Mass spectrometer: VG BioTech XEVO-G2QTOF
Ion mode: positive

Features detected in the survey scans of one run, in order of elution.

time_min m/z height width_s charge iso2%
13.80 184.982 1.9e2 2 - -
13.80 241.885 1.8e2 1 - -
13.81 136.952 3.3e2 10 - -
13.81 182.958 1.3e2 8 - -
13.82 154.965 2.0e2 4 - -
13.82 186.982 1.2e2 3 - -
13.83 117.936 1.9e2 4 - -
13.83 187.959 1.6e2 6 - -
13.87 156.965 2.8e2 3 - -
13.87 139.988 1.2e2 4 - -
13.88 128.954 2.7e2 3 - -
13.88 184.960 1.5e2 3 - -
13.88 149.930 1.2e2 3 - -
13.88 100.929 1.6e2 6 - -
13.88 96.961 1.6e2 2 - -
13.88 156.971 1.1e2 5 - -
13.89 163.938 3.4e2 4 - -
13.90 161.972 1.7e2 2 - -
13.90 145.924 1.2e2 6 - -
13.92 164.950 2.7e2 2 - -
13.92 183.986 1.2e2 3 - -
13.93 184.986 3.6e2 8 - -
13.93 145.959 1.2e2 4 - -
13.93 116.951 1.1e2 3 - -
13.93 114.968 1.2e2 3 - -
13.94 136.953 3.8e2 6 - -
13.94 116.946 1.2e2 8 - -
13.94 287.886 1.2e2 8 - -
13.94 182.959 1.9e2 1 - -
13.94 235.870 1.7e2 2 - -
13.96 89.941 1.1e2 5 - -
13.96 187.959 1.7e2 2 - -
13.97 146.937 3.7e2 12 - -
13.97 158.004 1.1e2 5 - -
13.97 145.928 2.4e2 6 - -
13.99 180.991 1.6e2 4 - -
14.01 156.963 1.8e2 2 - -
14.01 275.878 1.1e2 3 - -
14.02 117.934 3.7e2 6 - -
14.02 100.934 1.7e2 4 - -
14.03 164.948 2.7e2 9 - -
14.03 107.950 2.6e2 12 - -
14.03 258.882 1.2e2 4 - -
14.03 171.993 1.2e2 4 - -
14.04 146.940 2.7e2 4 - -
14.04 161.968 2.6e2 4 - -
14.05 160.971 1.4e2 2 - -
14.06 186.980 1.3e2 2 - -
14.06 100.930 2.6e2 2 - -
14.07 161.971 1.1e2 4 - -
14.08 145.954 1.9e2 4 - -
14.08 156.961 1.4e2 2 - -
14.08 146.937 3.5e2 10 - -
14.08 136.949 2.4e2 4 - -
14.09 142.956 3.4e2 3 - -
14.09 116.943 1.1e2 3 - -
14.10 159.971 3.3e2 2 - -
14.10 161.968 1.4e2 3 - -
14.10 187.957 1.1e2 3 - -
14.11 187.967 1.3e2 4 - -
14.11 182.964 1.1e2 2 - -
14.12 131.973 1.3e2 4 - -
14.12 146.933 1.7e2 3 - -
14.13 142.960 3.9e2 6 - -
14.13 140.995 1.2e2 9 - -
14.14 145.955 1.6e2 5 - -
14.16 107.951 3.3e2 8 - -
14.16 96.961 1.5e2 3 - -
14.16 169.972 1.2e2 4 - -
14.16 149.929 1.2e2 3 - -
14.17 241.881 1.4e2 5 - -
14.18 107.947 2.1e2 5 - -
14.19 241.891 1.2e2 3 - -
14.20 164.948 1.6e2 2 - -
14.20 184.984 3.2e2 3 - -
14.21 146.932 1.3e2 2 - -
14.21 97.970 2.2e2 2 - -
14.21 156.967 1.4e2 9 - -
14.22 117.931 2.2e2 3 - -
14.22 146.940 1.3e2 3 - -
14.23 145.954 1.7e2 7 - -
14.23 258.885 1.5e2 3 - -
14.23 241.883 1.2e2 3 - -
14.25 186.981 1.2e2 2 - -
14.25 133.947 1.1e2 8 - -
14.26 184.987 2.2e2 3 - -
14.27 187.959 1.6e2 2 - -
14.28 156.963 2.5e2 6 - -
14.28 145.929 2.8e2 11 - -
14.28 186.977 1.3e2 7 - -
14.29 164.947 1.7e2 2 - -
14.29 186.985 1.1e2 3 - -
14.33 96.958 2.5e2 3 - -
14.33 161.970 1.6e2 5 - -
14.33 171.991 1.5e2 5 - -
14.34 154.965 1.9e2 6 - -
14.35 258.881 1.2e2 5 - -
14.35 96.961 1.8e2 6 - -
14.35 169.979 1.6e2 2 - -
14.35 136.957 1.5e2 2 - -
14.36 139.964 2.5e2 3 - -
14.37 107.949 3.1e2 11 - -
14.38 140.993 1.3e2 4 - -
14.39 161.971 1.1e2 3 - -
14.39 187.963 1.2e2 3 - -
14.40 146.936 2.8e2 2 - -
14.40 184.983 2.4e2 7 - -
14.40 139.961 2.8e2 8 - -
14.41 100.928 1.1e2 2 - -
14.41 97.970 1.8e2 4 - -
14.41 142.120 1.3e2 2 - -
14.42 147.929 1.2e2 5 - -
14.43 182.960 1.4e2 5 - -
14.43 114.972 1.3e2 5 - -
14.43 136.948 1.7e2 3 - -
14.43 169.976 1.4e2 2 - -
14.44 143.955 2.5e2 4 - -
14.44 145.951 1.2e2 4 - -
14.44 158.003 1.2e2 6 - -
14.47 128.971 1.3e2 10 - -
14.48 146.939 2.0e2 5 - -
14.48 112.956 1.4e2 2 - -
14.50 117.934 3.0e2 3 - -
14.50 107.953 1.5e2 2 - -
14.51 145.930 3.5e2 1 - -
14.51 96.962 1.6e2 4 - -
14.51 128.971 1.6e2 3 - -
14.52 143.958 4.0e2 16 - -
14.52 145.950 1.1e2 1 - -
14.52 146.935 1.7e2 2 - -
14.53 97.968 2.2e2 2 - -
14.53 187.958 1.9e2 2 - -
14.53 184.990 2.0e2 7 - -
14.53 184.960 1.3e2 1 - -
14.54 143.955 2.8e2 2 - -
14.54 159.971 2.2e2 3 - -
14.54 199.988 1.4e2 3 - -
14.54 154.966 1.2e2 2 - -
14.55 112.956 1.4e2 2 - -
14.55 202.950 1.6e2 3 - -
14.56 182.962 1.5e2 6 - -
14.56 297.078 1.3e2 5 - -
14.57 145.927 2.8e2 4 - -
14.58 161.968 2.2e2 5 - -
14.58 154.963 1.1e2 5 - -
14.58 156.962 1.6e2 4 - -
14.60 139.962 2.4e2 8 - -
14.60 112.955 1.6e2 3 - -
14.62 130.007 1.6e2 3 - -
14.63 297.083 1.1e2 3 - -
14.63 114.970 1.1e2 5 - -
14.63 184.980 2.0e2 2 - -
14.65 171.989 1.5e2 2 - -
14.65 149.933 1.3e2 2 - -
14.66 143.959 3.5e2 3 - -
14.66 145.955 1.5e2 4 - -
14.66 96.960 3.0e2 3 - -
14.67 163.943 2.1e2 2 - -
14.67 154.965 1.5e2 5 - -
14.67 187.957 1.3e2 5 - -
14.68 145.926 2.3e2 3 - -
14.68 114.972 1.8e2 2 - -
14.68 159.958 1.7e2 3 - -
14.69 156.962 2.0e2 2 - -
14.69 146.940 1.3e2 13 - -
14.70 258.881 1.3e2 7 - -
14.70 187.960 1.4e2 2 - -
14.71 136.951 1.8e2 4 - -
14.71 142.121 1.1e2 4 - -
14.71 303.877 1.1e2 2 - -
14.72 147.933 1.2e2 5 - -
14.72 303.887 1.6e2 2 - -
14.73 146.936 1.8e2 3 - -
14.73 139.964 2.5e2 9 - -
14.73 171.992 1.7e2 6 - -
14.74 156.965 3.3e2 3 - -
14.74 96.961 2.0e2 3 - -
14.77 184.985 2.7e2 5 - -
14.77 128.972 1.1e2 2 - -
14.80 186.979 1.2e2 5 - -
14.81 187.959 1.6e2 2 - -
14.81 147.933 1.6e2 2 - -
14.81 145.920 1.1e2 2 - -
14.82 182.988 2.7e2 5 - -
14.82 145.928 2.2e2 3 - -
14.83 97.970 2.2e2 2 - -
14.83 145.954 1.4e2 6 - -
14.83 161.971 1.2e2 1 - -
14.84 143.959 3.5e2 10 - -
14.84 142.966 1.6e2 2 - -
14.84 297.082 1.1e2 3 - -
14.85 159.959 2.4e2 2 - -
14.85 171.996 2.1e2 3 - -
14.85 96.959 1.6e2 3 - -
14.85 156.967 1.4e2 4 - -
14.87 145.932 1.4e2 5 - -
14.88 182.957 1.7e2 1 - -
14.88 258.888 1.8e2 10 - -
14.89 117.935 3.5e2 4 - -
14.89 142.960 2.7e2 4 - -
14.89 163.945 2.1e2 4 - -
14.90 89.938 1.4e2 3 - -
14.90 136.956 1.2e2 3 - -
14.93 128.968 1.2e2 6 - -
14.94 143.962 2.1e2 6 - -
14.94 156.966 1.8e2 4 - -
14.94 147.932 1.1e2 4 - -
14.96 142.961 2.3e2 2 - -
14.96 97.964 1.5e2 1 - -
14.97 143.955 2.2e2 2 - -
14.98 156.961 2.3e2 2 - -
14.99 97.969 2.2e2 3 - -
